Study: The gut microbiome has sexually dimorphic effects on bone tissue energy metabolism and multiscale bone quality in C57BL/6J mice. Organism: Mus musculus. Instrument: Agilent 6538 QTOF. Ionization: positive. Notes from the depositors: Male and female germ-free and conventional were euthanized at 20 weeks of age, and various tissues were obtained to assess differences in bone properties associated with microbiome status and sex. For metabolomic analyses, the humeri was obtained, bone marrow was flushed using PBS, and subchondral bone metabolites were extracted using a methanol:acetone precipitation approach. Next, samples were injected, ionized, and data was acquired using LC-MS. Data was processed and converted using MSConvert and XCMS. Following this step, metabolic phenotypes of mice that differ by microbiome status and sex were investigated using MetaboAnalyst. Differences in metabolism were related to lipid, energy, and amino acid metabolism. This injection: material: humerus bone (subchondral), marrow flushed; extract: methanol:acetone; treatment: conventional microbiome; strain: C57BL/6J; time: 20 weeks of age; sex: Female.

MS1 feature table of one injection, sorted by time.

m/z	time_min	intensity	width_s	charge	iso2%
184.089	2.55	7.8e3	5	-	-
242.283	2.57	7.7e3	14	-	-
259.909	2.57	7.1e3	10	-	-
447.894	2.57	6.6e3	8	-	-
539.262	2.60	7.6e3	15	-	-
104.556	2.60	5.8e3	11	-	-
172.130	2.66	7.3e3	10	-	-
226.152	2.69	8.7e3	89	-	-
473.813	2.69	8.4e3	11	-	-
104.598	2.69	5.1e3	14	-	-
232.149	2.71	7.7e3	18	-	-
217.103	2.80	8.6e3	48	-	-
1037.587	2.85	9.1e3	10	-	-
583.285	2.85	5.5e3	8	-	-
234.934	2.87	9.3e3	14	-	-
174.998	2.87	7.6e3	8	-	-
104.321	2.87	6.8e3	10	-	-
147.087	2.87	6.7e3	8	-	-
989.591	2.91	9.0e3	16	-	-
368.417	2.91	8.7e3	50	-	-
245.133	2.94	6.5e3	15	-	-
282.043	3.00	9.0e3	5	-	-
525.827	3.00	7.5e3	15	-	-
518.342	3.03	6.2e3	12	-	-
320.090	3.05	7.3e3	15	-	-
993.567	3.05	5.7e3	5	-	-
541.833	3.07	8.6e3	10	-	-
573.332	3.07	6.2e3	8	-	-
147.087	3.10	6.7e3	35	-	-
1033.613	3.12	5.9e3	7	-	-
549.241	3.16	9.3e3	8	-	-
104.310	3.19	6.3e3	8	-	-
539.852	3.21	7.7e3	15	-	-
104.275	3.21	7.3e3	8	-	-
295.033	3.21	7.0e3	30	-	-
242.277	3.21	5.2e3	18	-	-
262.196	3.23	9.2e3	79	-	-
234.976	3.23	7.9e3	19	-	-
104.303	3.23	6.4e3	12	-	-
104.222	3.25	9.1e3	15	-	-
